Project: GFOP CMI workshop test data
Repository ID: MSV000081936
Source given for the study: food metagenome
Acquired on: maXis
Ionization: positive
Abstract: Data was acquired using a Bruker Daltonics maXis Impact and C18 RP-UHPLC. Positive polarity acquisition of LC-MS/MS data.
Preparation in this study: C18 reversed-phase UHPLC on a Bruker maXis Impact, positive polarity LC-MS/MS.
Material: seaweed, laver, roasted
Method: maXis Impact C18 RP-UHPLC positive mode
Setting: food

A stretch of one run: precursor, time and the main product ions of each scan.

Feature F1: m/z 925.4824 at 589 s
184.0718:3 207.0060:3 228.9855:4 243.0258:3 247.0002:4 265.0076:33 266.0132:3 283.0172:5 623.2585:7 624.2606:3 665.4466:3 683.4632:24 684.4689:10 685.4717:2 845.5134:4 846.5206:3 922.0056:2 925.4829:100

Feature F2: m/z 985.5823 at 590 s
267.2098:1 337.2749:3 338.2760:2 347.0905:1 661.5337:1 683.3591:4 684.3669:1 685.3695:1 705.3359:1 706.3544:1 823.5426:1 848.5256:1 985.5853:100

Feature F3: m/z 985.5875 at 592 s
299.2581:11 337.2797:4 683.3622:4 824.5090:4 985.5833:100

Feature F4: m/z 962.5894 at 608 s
313.2751:2 659.3613:8 660.3657:3 705.3446:3 799.5369:1 962.5887:100

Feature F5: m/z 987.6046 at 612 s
307.2614:2 313.2745:3 339.2881:3 667.4672:4 685.3825:4 791.4631:4 792.4637:2 850.5345:12 851.5292:6 852.5549:3 987.5991:100

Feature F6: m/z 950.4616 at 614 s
104.1069:5 146.9809:5 184.0703:4 284.0027:4 289.9848:6 303.9830:5 305.9799:100 306.9791:18 307.9793:6 313.2762:4 648.2357:10 649.2363:3 650.2568:11 681.4396:3 805.4377:4 848.5262:4 950.4619:70

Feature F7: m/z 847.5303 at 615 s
86.0972:1 146.9824:5 359.2567:1 361.2763:1 487.2218:1 523.3240:1 543.2918:8 544.2988:2 545.3087:9 546.3136:3 547.3203:1 645.4863:2 667.4707:13 668.4747:4 669.4703:1 791.4630:8 792.4706:3 847.5329:100

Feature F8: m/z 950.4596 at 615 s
104.1060:4 146.9799:5 184.0733:6 257.9620:5 303.9970:5 305.9795:100 306.9831:22 648.2348:9 650.2554:8 848.5110:5 948.4741:7 950.4629:71

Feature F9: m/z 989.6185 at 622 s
337.2723:1 338.2715:1 363.2924:1 365.2821:1 644.5339:1 683.3632:3 684.3633:2 709.3930:1 791.4537:1 823.5330:5 824.5375:3 850.5272:1 851.5472:1 989.6168:100

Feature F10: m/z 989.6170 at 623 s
337.2749:1 364.2954:2 683.3691:2 823.5347:5 824.5409:3 850.5381:2 851.5496:2 989.6184:100

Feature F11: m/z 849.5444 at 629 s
146.9837:9 184.0733:34 284.8120:4 543.2960:8 547.3299:8 667.4667:26 668.4720:9 791.4603:13 792.4639:7 847.6024:5 849.5468:100

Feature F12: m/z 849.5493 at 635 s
184.0734:8 545.3123:26 546.3146:5 667.4611:7 668.4753:3 791.4617:4 792.4656:2 849.5498:100

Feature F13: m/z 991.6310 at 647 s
190.9008:6 657.5047:9 826.5392:6 851.5540:9 991.6371:100

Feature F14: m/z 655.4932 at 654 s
317.2046:8 655.4917:100

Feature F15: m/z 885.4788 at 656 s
270.9832:1 347.1902:2 583.2545:8 584.2480:3 629.2402:4 826.5293:1 827.5627:1 885.4780:100

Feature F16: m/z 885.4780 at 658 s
270.9879:1 347.2024:1 583.2554:10 584.2597:3 585.2560:1 629.2404:3 630.2413:1 883.6223:1 885.4761:100

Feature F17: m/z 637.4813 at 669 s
169.1655:4 339.2854:5 637.4808:100

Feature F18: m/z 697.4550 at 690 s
80.9485:25 82.9458:9 639.4978:100 640.5015:41 641.5101:6 695.5206:4

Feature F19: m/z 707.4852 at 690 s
90.9772:3 551.3307:2 607.3851:3 608.3815:2 639.4973:100 640.4987:42 641.5060:15

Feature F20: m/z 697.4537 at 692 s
80.9490:32 82.9453:9 639.4048:6 639.4963:100 640.5002:47 641.5070:11 697.4532:4

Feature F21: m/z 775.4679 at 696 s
339.2888:8 523.3074:5 639.4948:100 640.4966:54 641.5068:9

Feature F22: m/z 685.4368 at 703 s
665.4628:1 685.4357:100

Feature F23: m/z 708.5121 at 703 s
439.2065:8 495.1639:2 495.2664:62 496.2696:19 497.2774:3 551.3286:91 552.3328:39 553.3325:5 607.3914:99 608.3958:46 609.3909:9 639.4968:8 640.5062:5 663.4550:100 664.4576:46 665.4592:11 705.4618:3 708.5048:5

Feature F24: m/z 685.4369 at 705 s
685.4362:100

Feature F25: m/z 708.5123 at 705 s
439.2033:8 440.2070:3 495.2665:60 496.2703:22 497.2766:5 551.3293:84 552.3326:33 553.3358:5 607.3917:100 608.3959:41 609.3995:9 610.4033:1 663.3317:2 663.4547:92 664.4573:48 665.4626:10 666.4708:1 708.5164:4

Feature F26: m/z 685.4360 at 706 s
685.4357:100

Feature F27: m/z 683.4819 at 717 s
559.5197:3 615.4965:100 616.4998:39 617.5009:8

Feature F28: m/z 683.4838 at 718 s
615.4963:100 616.4369:4 616.5021:48 617.5112:8 681.5526:4

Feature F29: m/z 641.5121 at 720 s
640.4111:3 641.3799:4 641.5130:100

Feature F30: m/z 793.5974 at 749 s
195.0937:6 226.9515:6 511.3385:9 512.3406:3 515.3765:7 516.3607:3 599.5051:5 621.4780:6 791.5851:3 793.5936:100

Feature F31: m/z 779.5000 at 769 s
158.9641:10 643.5278:100 644.5306:57 645.5382:7

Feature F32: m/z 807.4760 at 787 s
117.0538:5 184.0729:100 185.0753:7 195.0027:45 216.9231:5 226.9544:7 401.2692:13 402.2737:5 423.2494:28 424.2554:12 535.2386:4 595.4801:5 635.4645:46 636.4703:17 637.4728:6 804.5504:12 805.5502:8 807.4794:82

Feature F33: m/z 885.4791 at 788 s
158.9655:1 216.9237:2 226.9483:3 270.9846:1 347.1938:1 352.8944:1 420.8824:2 583.2503:9 584.2541:3 585.2419:1 629.2382:3 630.2435:1 631.2521:2 829.4611:1 830.4704:1 885.4760:100
